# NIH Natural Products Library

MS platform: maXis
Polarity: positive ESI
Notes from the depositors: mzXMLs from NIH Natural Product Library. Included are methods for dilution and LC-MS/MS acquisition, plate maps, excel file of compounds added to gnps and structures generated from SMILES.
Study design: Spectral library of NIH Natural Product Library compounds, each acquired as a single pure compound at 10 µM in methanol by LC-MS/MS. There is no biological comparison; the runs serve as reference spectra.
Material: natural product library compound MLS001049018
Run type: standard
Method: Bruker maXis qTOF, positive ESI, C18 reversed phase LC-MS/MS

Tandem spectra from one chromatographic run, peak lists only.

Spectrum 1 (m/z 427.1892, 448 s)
- 180.0647:750
- 186.0045:708
- 222.2256:1000
- 224.2000:646
- 234.9987:604
- 259.7902:604
- 271.1293:562
- 311.2905:833
- 312.3066:729
- 318.1725:875
- 321.9218:917
- 371.1633:750
- 425.2816:479

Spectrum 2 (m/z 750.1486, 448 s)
- 121.0648:67
- 149.1266:81
- 243.9454:98
- 251.1853:67
- 275.0365:65
- 289.1147:74
- 315.0561:64
- 321.1188:72
- 325.1508:72
- 422.1394:69
- 431.6879:74
- 441.3014:67
- 447.7136:67
- 458.8102:76
- 460.1839:84
- 473.1554:120
- 487.1715:67
- 544.0430:76
- 571.2439:70
- 584.2318:72
- 593.2865:65
- 603.3931:72
- 631.4532:72
- 632.4070:70
- 654.3208:101
- 654.7228:65
- 655.3189:65
- 678.3256:84
- 693.3482:225
- 694.3505:263
- 708.9104:67
- 709.3790:1000
- 710.3801:290
- 711.3805:376
- 712.3870:132
- 735.3891:74

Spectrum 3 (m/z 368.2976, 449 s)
- 120.9313:694
- 142.0071:836
- 184.8878:1000
- 276.2691:755
- 282.2758:918
- 283.0119:102
- 293.1592:816
- 309.1562:857
- 324.3546:776
- 353.1886:633
- 353.2484:429

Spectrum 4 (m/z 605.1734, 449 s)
- 129.0498:181
- 161.0964:145
- 177.1310:167
- 183.0468:181
- 183.0764:226
- 188.9776:149
- 197.9714:186
- 241.7836:158
- 259.0561:204
- 265.0292:149
- 269.1437:172
- 307.1822:186
- 307.2275:190
- 309.2682:163
- 324.1790:195
- 329.1935:222
- 341.2730:167
- 353.3195:226
- 376.0644:195
- 387.2674:353
- 399.2482:177
- 472.1166:181
- 517.3607:154
- 521.4004:403
- 522.3796:190
- 537.3914:1000
- 538.4053:285
- 539.3870:158
- 543.3934:253
- 544.3752:308
- 545.3901:149
- 601.5026:172
- 602.3669:163
- 603.3296:163
- 603.4154:597
- 603.6328:195

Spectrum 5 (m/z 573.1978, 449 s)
- 110.9262:288
- 111.1107:207
- 123.1144:379
- 144.1401:334
- 168.9475:379
- 184.8932:414
- 189.1227:297
- 202.9023:189
- 211.0654:451
- 222.9472:315
- 223.0899:334
- 231.9940:351
- 240.9652:1000
- 241.1836:369
- 245.1561:324
- 277.1729:270
- 289.1587:387
- 301.2013:324
- 366.2792:288
- 371.1710:459
- 380.2365:432
- 404.2547:379
- 409.1433:279
- 438.1129:144
- 439.1925:270
- 440.3319:180
- 462.3211:396
- 464.2746:360
- 489.7051:270
- 497.3808:252
- 505.2951:334
- 514.3907:153
- 529.6602:261
- 541.8309:396
- 570.3500:360
- 570.3975:306

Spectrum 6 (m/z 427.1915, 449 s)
- 129.0991:374
- 180.9897:47
- 214.2577:383
- 226.9527:252
- 231.0790:402
- 289.8559:187
- 311.2905:1000
- 350.1276:262
- 419.7214:234
- 422.4905:112
- 423.0348:168
- 425.2358:280
- 425.3097:439

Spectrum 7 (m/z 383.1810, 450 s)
- 95.0891:866
- 129.0403:422
- 161.0962:778
- 208.2525:644
- 217.1075:1000
- 324.3182:866
- 339.2130:578
- 373.3554:800

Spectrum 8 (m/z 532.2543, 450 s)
- 106.0035:191
- 107.9632:294
- 120.0899:272
- 123.1142:279
- 133.0317:338
- 135.0086:404
- 140.1441:471
- 143.0176:875
- 144.0157:632
- 146.0241:353
- 184.8902:250
- 200.9252:132
- 217.1544:235
- 235.7831:368
- 306.1222:213
- 343.2608:206
- 369.2022:287
- 397.2339:360
- 444.2910:213
- 483.9167:331
- 489.1143:191
- 496.8387:228
- 501.3873:243
- 518.5693:323
- 525.6089:118
- 527.7740:140
- 528.8536:235
- 529.2381:191
- 529.3626:1000
- 529.4278:382
- 529.4670:125
- 530.3785:794
- 530.4484:228

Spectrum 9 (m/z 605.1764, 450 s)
- 129.9848:131
- 146.0987:153
- 150.0877:143
- 156.1806:143
- 181.0834:137
- 197.0816:109
- 205.1222:106
- 218.9943:156
- 223.1515:203
- 246.1040:265
- 250.1387:140
- 253.1154:103
- 268.3178:140
- 279.2173:115
- 289.7136:137
- 293.2099:118
- 301.1974:112
- 330.1181:150
- 330.1688:131
- 335.1928:118
- 351.1338:103
- 459.3382:165
- 505.3301:112
- 505.5628:146
- 516.3419:112
- 521.3922:131
- 536.6676:112
- 537.3955:1000
- 538.4089:274
- 539.3997:125
- 543.3525:140
- 543.4342:112
- 575.3795:137
- 603.3189:100
- 603.4000:199
- 603.4468:252

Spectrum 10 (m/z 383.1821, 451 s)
- 97.0967:585
- 130.1324:1000
- 135.1219:925
- 137.1306:774
- 144.1642:623
- 154.0019:547
- 161.1366:472
- 162.9074:679
- 279.3072:94
- 324.3326:547
- 381.3817:472

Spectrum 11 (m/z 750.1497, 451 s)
- 219.0562:106
- 226.9378:104
- 238.2466:104
- 240.9607:99
- 251.0808:114
- 265.2232:97
- 282.0648:118
- 283.9263:99
- 299.0322:99
- 306.8853:111
- 348.0378:109
- 380.1933:97
- 471.1564:97
- 507.9868:167
- 518.2431:99
- 537.4056:145
- 538.3889:109
- 598.0460:138
- 622.9125:104
- 653.3051:217
- 654.3360:116
- 662.4650:118
- 670.2485:97
- 674.5733:106
- 693.3441:285
- 694.3104:145
- 694.3674:116
- 695.2144:106
- 695.3421:111
- 698.4875:104
- 709.3735:1000
- 709.6886:97
- 710.3743:488
- 710.4735:114
- 711.3679:703
- 712.3711:321

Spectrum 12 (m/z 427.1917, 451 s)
- 191.9479:104
- 210.1120:646
- 240.1581:958
- 244.8536:770
- 256.9841:208
- 288.2858:750
- 289.7068:104
- 297.2314:1000
- 297.7635:104
- 309.2642:750
- 311.2941:833
- 357.1339:500
- 380.3680:646
- 385.1807:396
- 413.2877:937
- 425.0266:333
- 425.2482:896
- 425.3180:666
- 425.4986:625

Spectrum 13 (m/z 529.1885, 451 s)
- 123.1164:466
- 143.0167:949
- 177.0778:586
- 182.8958:931
- 185.0879:604
- 221.0757:621
- 227.1987:655
- 262.9398:586
- 265.8914:517
- 311.3046:776
- 328.2296:1000
- 342.2697:690
- 357.7698:862
- 369.3055:586
- 397.2697:707
- 483.3871:862
- 484.3897:466
- 487.3290:724
- 503.1314:741
- 515.6954:931
- 520.5473:431
- 521.2241:466
- 525.4311:569
- 526.2708:672
- 526.7458:517
- 526.8417:707
- 527.2575:414
- 527.3672:500

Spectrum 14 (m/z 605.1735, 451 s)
- 129.9803:236
- 164.1392:195
- 172.0737:190
- 184.8903:207
- 185.8902:218
- 213.0098:218
- 216.1028:184
- 223.1431:230
- 245.1340:241
- 265.1617:247
- 269.1629:155
- 282.2654:190
- 301.1905:224
- 305.1549:293
- 308.1802:207
- 334.1697:236
- 335.2585:172
- 343.2130:178
- 346.7914:155
- 373.1594:190
- 387.2694:224
- 493.2563:155
- 518.3700:161
- 522.4108:149
- 523.4120:201
- 537.3948:1000
- 538.3928:201
- 539.3738:241
- 543.3802:299
- 544.3580:161
- 544.3934:207
- 567.0648:161
- 575.8475:213
- 585.3475:305
- 603.4075:925
- 603.4517:218

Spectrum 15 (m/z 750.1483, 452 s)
- 190.9391:94
- 194.0650:99
- 200.8608:110
- 209.1299:123
- 239.2927:121
- 285.0750:101
- 291.0811:116
- 315.0546:121
- 317.1547:125
- 321.2617:114
- 335.0661:123
- 336.0833:105
- 387.2112:169
- 397.1873:99
- 434.0941:97
- 447.1450:114
- 537.3881:141
- 542.1788:105
- 601.9034:121
- 631.4396:143
- 632.4183:169
- 633.7596:99
- 635.8005:103
- 660.7156:105
- 679.4425:123
- 693.3495:193
- 694.3412:132
- 695.3365:215
- 696.3789:191
- 709.3815:1000
- 710.3885:750
- 710.7721:108
- 711.3849:773
- 711.4523:248
- 712.3867:211
- 713.3897:198

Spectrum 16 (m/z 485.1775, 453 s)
- 128.8960:534
- 158.0569:690
- 218.7798:155
- 234.1514:1000
- 244.9787:897
- 248.0254:86
- 272.0709:500
- 284.0141:534
- 347.1591:500
- 426.2306:552
- 457.8859:86
- 483.2744:431

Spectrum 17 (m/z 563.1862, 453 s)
- 111.0437:167
- 158.9590:695
- 184.8988:708
- 198.9529:528
- 214.1213:556
- 226.9503:542
- 258.1345:514
- 281.2829:347
- 283.2398:458
- 283.3068:667
- 303.1355:347
- 311.3228:444
- 313.1340:458
- 316.0286:194
- 435.3182:375
- 445.2742:375
- 452.2603:389
- 453.2809:597
- 461.2736:458
- 490.2385:194
- 537.1992:542
- 560.1016:542
- 560.4125:500
- 560.6245:111
- 560.7518:292
- 560.8555:458
- 560.9120:194
- 561.4095:1000
- 561.6712:319

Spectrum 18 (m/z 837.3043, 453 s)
- 158.9690:651
- 168.9787:492
- 226.9519:682
- 252.8695:714
- 252.9708:524
- 259.8257:587
- 270.7888:571
- 284.8969:508
- 291.8796:492
- 294.9444:587
- 320.8766:810
- 321.1832:460
- 323.1086:460
- 327.2755:635
- 329.1071:524
- 380.3649:587
- 388.1427:555
- 441.1303:603
- 466.7612:635
- 481.2726:746
- 496.3430:603
- 504.0212:460
- 510.1613:571
- 537.3737:444
- 538.3946:1000
- 566.9096:651
- 660.8640:651
- 669.3484:428
- 669.4103:524
- 673.8358:651
- 679.4788:508
- 693.4327:508
- 721.3704:571
- 829.0065:587
- 835.4485:476
- 835.5463:508

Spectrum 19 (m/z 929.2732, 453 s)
- 116.0522:92
- 142.9792:106
- 158.9605:113
- 172.1146:267
- 173.1177:127
- 181.8345:97
- 184.8907:83
- 216.7943:101
- 243.0692:97
- 269.9706:90
- 282.9317:106
- 294.9341:94
- 305.0999:85
- 320.8766:104
- 323.1051:92
- 338.7924:104
- 361.3180:92
- 396.4023:92
- 399.1730:85
- 413.2625:164
- 415.1883:1000
- 415.2923:90
- 416.1919:475
- 417.1812:198
- 418.1922:122
- 437.1885:129
- 481.2159:113
- 537.3918:530
- 538.1083:85
- 538.3893:431
- 539.3928:101
- 540.3886:85
- 550.9075:124
- 653.4711:88
- 871.5485:85
- 926.6364:157

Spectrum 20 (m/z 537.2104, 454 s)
- 103.1219:655
- 121.0669:512
- 137.0631:524
- 145.0135:667
- 157.0849:417
- 158.9613:774
- 173.2009:524
- 184.8877:547
- 193.8097:476
- 198.9948:595
- 214.8234:536
- 222.7658:488
- 236.1257:524
- 252.8787:428
- 281.0331:702
- 283.8091:547
- 294.0253:643
- 306.1712:488
- 314.8405:547
- 358.9494:417
- 369.1967:1000
- 372.2145:488
- 416.2458:536
- 426.4972:417
- 432.8918:464
- 442.7740:464
- 478.4338:667
- 483.4357:464
- 490.2335:524
- 491.1108:500
- 496.9412:405
- 513.2716:428
- 518.4882:428
- 524.0410:452
- 528.8998:476
- 535.3127:809

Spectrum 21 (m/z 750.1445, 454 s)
- 116.0526:76
- 128.9545:70
- 234.0780:62
- 253.0971:76
- 263.8768:59
- 305.9797:59
- 315.0453:62
- 333.0666:64
- 346.7917:62
- 383.1915:61
- 386.1738:78
- 387.2083:62
- 388.8576:69
- 414.7621:66
- 423.2481:98
- 460.7944:69
- 477.2895:66
- 538.3919:73
- 553.4042:72
- 571.2769:66
- 593.4510:59
- 631.4046:67
- 653.1752:82
- 653.3072:116
- 655.3337:73
- 693.3440:175
- 694.3392:98
- 694.3979:82
- 708.6027:110
- 709.3828:1000
- 710.0020:62
- 710.3863:491
- 711.3782:526
- 711.4485:62
- 712.3766:162
- 714.1605:104

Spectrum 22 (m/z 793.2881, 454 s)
- 135.0064:811
- 158.9663:641
- 205.0939:660
- 226.9452:792
- 231.0641:717
- 242.9422:604
- 259.1264:604
- 283.2528:623
- 305.3047:547
- 307.1645:924
- 349.1789:679
- 352.7883:755
- 368.4228:509
- 371.1631:585
- 387.1757:660
- 388.8615:887
- 393.2065:528
- 397.9844:528
- 437.1925:679
- 456.8403:698
- 484.2938:566
- 492.8457:585
- 500.8398:773
- 517.0526:585
- 524.8249:1000
- 537.3853:528
- 537.4113:773
- 538.3986:905
- 578.3389:830
- 601.4144:566
- 603.7498:905
- 657.0008:849
- 714.3892:528
- 728.2172:528
- 772.4756:868
- 777.3954:698

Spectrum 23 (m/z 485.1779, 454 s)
- 129.9872:610
- 140.1513:890
- 165.1737:78
- 187.0618:578
- 204.1060:547
- 247.9968:719
- 258.2749:78
- 262.9207:406
- 266.0149:78
- 283.0486:656
- 287.0269:578
- 367.8653:485
- 368.0837:281
- 368.2433:485
- 368.9961:422
- 371.3971:297
- 394.7036:312
- 400.2149:1000
- 414.8837:562
- 431.9151:547
- 438.4126:78
- 481.2763:453
- 482.3813:453

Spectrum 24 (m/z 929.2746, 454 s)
- 135.0045:162
- 158.9663:188
- 172.1124:381
- 173.1197:173
- 211.1000:234
- 217.1048:249
- 252.8738:173
- 259.0853:167
- 270.9817:173
- 287.2361:228
- 343.0658:167
- 354.9035:289
- 367.1899:254
- 371.1709:234
- 376.4039:203
- 391.2986:162
- 413.2718:294
- 415.1867:482
- 415.6746:178
- 415.7760:208
- 416.1946:665
- 433.3102:167
- 437.1800:173
- 468.1118:198
- 488.8552:208
- 504.3111:167
- 523.1210:198
- 537.3916:1000
- 538.3909:457
- 539.4072:223
- 569.3661:274
- 571.3625:198
- 701.4579:173
- 743.5936:183
- 777.5342:173
- 794.5641:167

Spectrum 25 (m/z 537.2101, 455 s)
- 162.9097:356
- 165.0575:436
- 166.0493:436
- 174.1237:446
- 179.0455:327
- 193.0479:376
- 195.0637:426
- 198.1221:337
- 211.0619:436
- 237.1294:426
- 262.1043:337
- 267.1260:396
- 268.1219:465
- 269.1364:386
- 278.1467:346
- 279.9158:327
- 287.0027:525
- 296.1512:386
- 316.8807:446
- 343.8506:436
- 348.3642:495
- 367.1815:337
- 369.2088:1000
- 370.2148:386
- 374.3016:426
- 374.8447:406
- 400.1583:366
- 404.7944:436
- 406.4454:406
- 426.1962:465
- 438.7868:366
- 449.4738:327
- 488.3306:406
- 525.9049:505
- 527.9699:327
- 535.3073:713

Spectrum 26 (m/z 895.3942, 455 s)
- 537.3923:1000
- 537.4504:56
- 538.3951:221
- 539.3970:162

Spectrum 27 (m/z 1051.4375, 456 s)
- 537.3936:1000
- 538.3961:340
- 539.3970:110

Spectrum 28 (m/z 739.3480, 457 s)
- 126.8498:98
- 171.0126:156
- 179.0670:127
- 194.9805:98
- 225.1065:107
- 226.9496:107
- 228.1446:110
- 252.0878:124
- 269.9667:116
- 271.2042:142
- 306.1778:165
- 313.9790:101
- 358.2479:118
- 378.7896:98
- 381.2106:150
- 381.2996:1000
- 382.2943:269
- 383.2945:121
- 400.9872:121
- 422.2532:113
- 422.4659:127
- 463.1123:113
- 481.1928:107
- 537.4008:147
- 573.3569:136
- 574.3390:121
- 585.1547:124
- 587.3281:104
- 597.2283:107
- 600.3599:121
- 606.2897:98
- 616.4369:121
- 708.4905:101
- 715.4686:113
- 736.4942:104
- 737.4982:705

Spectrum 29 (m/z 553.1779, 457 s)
- 149.0556:310
- 179.1122:254
- 190.1666:373
- 192.0706:357
- 192.9377:452
- 204.0603:460
- 206.9763:238
- 223.1132:341
- 224.9602:222
- 253.1348:302
- 279.1574:167
- 280.0027:151
- 282.1014:175
- 284.0167:159
- 285.2826:317
- 298.3510:683
- 299.1112:294
- 322.1716:302
- 346.2244:222
- 377.2112:365
- 413.3441:214
- 441.2755:79
- 463.3051:270
- 489.1230:246
- 501.5744:222
- 541.2325:159
- 548.0276:214
- 549.8743:175
- 550.6170:1000
- 551.0977:175
- 551.3559:317
- 551.6309:587

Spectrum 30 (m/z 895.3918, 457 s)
- 176.0701:56
- 178.7874:50
- 208.1433:61
- 226.9428:57
- 233.7368:59
- 253.9397:71
- 265.9691:43
- 289.3139:48
- 314.1765:48
- 371.1473:80
- 372.1679:48
- 379.1112:50
- 381.2999:45
- 383.2962:46
- 401.9603:43
- 420.8842:53
- 434.8314:56
- 437.2419:59
- 445.1852:70
- 446.2437:61
- 470.3099:56
- 471.1130:46
- 509.7105:48
- 536.1144:43
- 537.0779:52
- 537.3922:1000
- 538.3922:490
- 539.3942:169
- 540.3438:45
- 540.4040:107
- 541.3945:47
- 582.4570:52
- 694.8048:46
- 750.4903:45
- 808.7861:46
- 825.5239:51

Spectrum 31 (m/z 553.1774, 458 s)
- 124.0723:462
- 145.0158:570
- 163.1082:462
- 163.1488:634
- 166.9818:365
- 193.0041:548
- 219.1593:226
- 224.0984:258
- 239.1076:301
- 252.9956:548
- 266.9471:355
- 268.1647:183
- 298.3408:355
- 299.3695:613
- 309.1558:376
- 366.7169:280
- 367.1935:323
- 379.1152:301
- 419.3139:365
- 447.2998:301
- 453.1063:462
- 453.7293:118
- 454.1957:151
- 484.4117:247
- 491.9046:505
- 550.1545:280
- 550.6340:376
- 551.2896:419
- 551.3385:688
- 551.6308:1000

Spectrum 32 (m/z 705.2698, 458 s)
- 129.9916:422
- 226.9486:1000
- 277.2123:294
- 277.9120:404
- 279.0279:404
- 290.1271:349
- 364.1868:257
- 368.8352:312
- 372.1604:284
- 374.0750:367
- 377.1685:321
- 385.1768:284
- 400.7961:422
- 440.1977:339
- 453.1953:275
- 475.2000:459
- 507.2738:376
- 517.4324:367
- 537.4042:358
- 538.3981:275
- 539.2066:376
- 556.6954:294
- 591.3676:284
- 592.3650:330
- 618.1580:294
- 621.4332:413
- 625.4435:275
- 643.4393:284
- 670.2742:413
- 671.8880:349
- 671.9963:284
- 672.3937:284
- 680.2766:330
- 701.5364:275
- 703.3721:266
- 703.4928:349

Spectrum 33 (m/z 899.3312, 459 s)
- 123.9371:45
- 153.0673:59
- 184.1252:64
- 213.8708:46
- 216.8738:42
- 226.7939:54
- 235.9115:43
- 298.1827:50
- 301.2078:51
- 319.2487:44
- 323.9170:48
- 383.2139:92
- 383.2925:44
- 385.1768:119
- 385.2279:80
- 387.8532:53
- 399.9360:52
- 402.8508:51
- 403.9941:50
- 420.8763:46
- 420.9130:42
- 422.2002:50
- 472.3668:42
- 514.7151:42
- 537.3949:1000
- 538.0610:42
- 538.3925:568
- 539.3835:81
- 540.3836:49
- 541.4225:45
- 551.3737:45
- 561.2927:46
- 563.2418:56
- 565.1281:42
- 601.4969:44
- 786.7175:46

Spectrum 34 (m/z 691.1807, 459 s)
- 114.0882:721
- 116.0588:819
- 117.0816:541
- 119.0843:639
- 135.0015:607
- 157.1021:787
- 165.0199:721
- 173.0749:508
- 174.9362:541
- 184.8874:688
- 206.9847:819
- 215.9417:1000
- 226.9525:688
- 227.1295:770
- 242.8394:557
- 263.2043:967
- 309.2814:803
- 313.1964:557
- 328.8354:623
- 359.8882:623
- 381.2919:557
- 385.2311:705
- 420.2350:524
- 461.3106:607
- 487.3186:607
- 537.4144:869
- 549.4866:803
- 563.3971:590
- 569.3746:623
- 619.3702:574
- 643.4494:524
- 646.4517:672
- 667.7871:770
- 684.0237:590
- 688.5024:639
- 689.4166:787

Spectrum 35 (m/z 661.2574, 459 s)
- 118.9996:623
- 124.0101:609
- 128.9566:406
- 171.0230:478
- 184.8891:580
- 206.0866:406
- 216.9197:1000
- 240.2597:464
- 252.8702:638
- 263.1913:725
- 269.8619:449
- 273.2268:493
- 284.8188:507
- 302.1408:420
- 319.9208:522
- 320.8771:551
- 323.1756:478
- 325.3080:580
- 355.9535:420
- 385.2311:464
- 388.8451:638
- 391.7823:478
- 467.3189:667
- 487.3329:493
- 489.2988:449
- 528.2079:609
- 537.3913:435
- 551.2609:797
- 591.3282:507
- 593.8864:855
- 599.1605:435
- 613.3027:435
- 617.0494:493
- 619.7963:435
- 659.4403:449
- 661.2610:435

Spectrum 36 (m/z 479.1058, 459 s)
- 152.0592:955
- 184.8907:866
- 187.1458:711
- 252.0434:1000
- 257.1083:111
- 273.0656:689
- 280.9391:556
- 329.1602:933
- 379.8049:622
- 388.4606:111
- 404.2257:889
- 474.7571:222
- 476.3195:644

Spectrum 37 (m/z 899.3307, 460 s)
- 110.1037:154
- 140.1440:211
- 145.9615:225
- 207.8045:234
- 219.8638:163
- 226.9545:432
- 227.9581:145
- 298.9217:181
- 312.1652:150
- 317.8168:154
- 320.1914:176
- 329.2361:198
- 335.7357:150
- 343.9135:154
- 351.1223:163
- 365.0947:229
- 370.2030:181
- 371.1585:194
- 374.1978:159
- 380.8568:141
- 386.8618:194
- 392.3025:145
- 395.2962:242
- 404.8742:167
- 405.8600:264
- 413.3277:145
- 476.5411:150
- 519.2716:145
- 537.3901:1000
- 538.3915:652
- 539.3884:189
- 540.4089:150
- 542.6128:150
- 658.3419:167
- 755.4706:172
- 897.6038:167

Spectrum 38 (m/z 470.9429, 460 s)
- 116.0542:190
- 118.0506:224
- 172.1133:1000
- 174.1106:314
- 177.1359:148
- 179.0802:224
- 179.9468:114
- 184.8874:243
- 206.0980:138
- 209.9849:162
- 229.0472:176
- 247.0382:176
- 257.0636:133
- 289.0869:124
- 293.1722:124
- 335.9582:109
- 342.0190:148
- 342.1258:105
- 345.1807:209
- 396.4169:167
- 401.2224:152
- 469.3044:209
- 469.3864:181

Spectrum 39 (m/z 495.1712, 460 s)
- 139.0787:694
- 158.9610:592
- 167.0922:878
- 185.8846:898
- 188.9991:102
- 208.0800:612
- 211.1227:653
- 239.1719:1000
- 240.1795:1000
- 243.1714:673
- 267.0574:980
- 269.9567:102
- 270.3165:837
- 396.3416:694
- 441.2042:837
- 442.2039:531
- 492.4163:592
- 493.2204:429
- 493.3166:919
- 493.3307:898
- 493.4105:673

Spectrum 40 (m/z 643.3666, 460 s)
- 118.9974:300
- 121.0131:861
- 122.0124:385
- 129.9915:346
- 137.0101:1000
- 153.0302:300
- 173.0120:300
- 181.0431:308
- 187.2275:431
- 191.1063:362
- 226.9465:254
- 255.2515:254
- 255.9862:292
- 261.0743:362
- 263.0945:269
- 263.1978:254
- 267.0184:508
- 284.2917:300
- 286.8073:362
- 290.2861:269
- 311.2942:308
- 312.2953:292
- 319.1595:331
- 335.8597:269
- 360.1450:323
- 371.3273:308
- 373.2982:323
- 391.3006:431
- 392.3064:261
- 483.3779:338
- 505.0658:308
- 536.3629:285
- 584.3751:261
- 607.3827:277
- 640.4249:331
- 641.6080:315
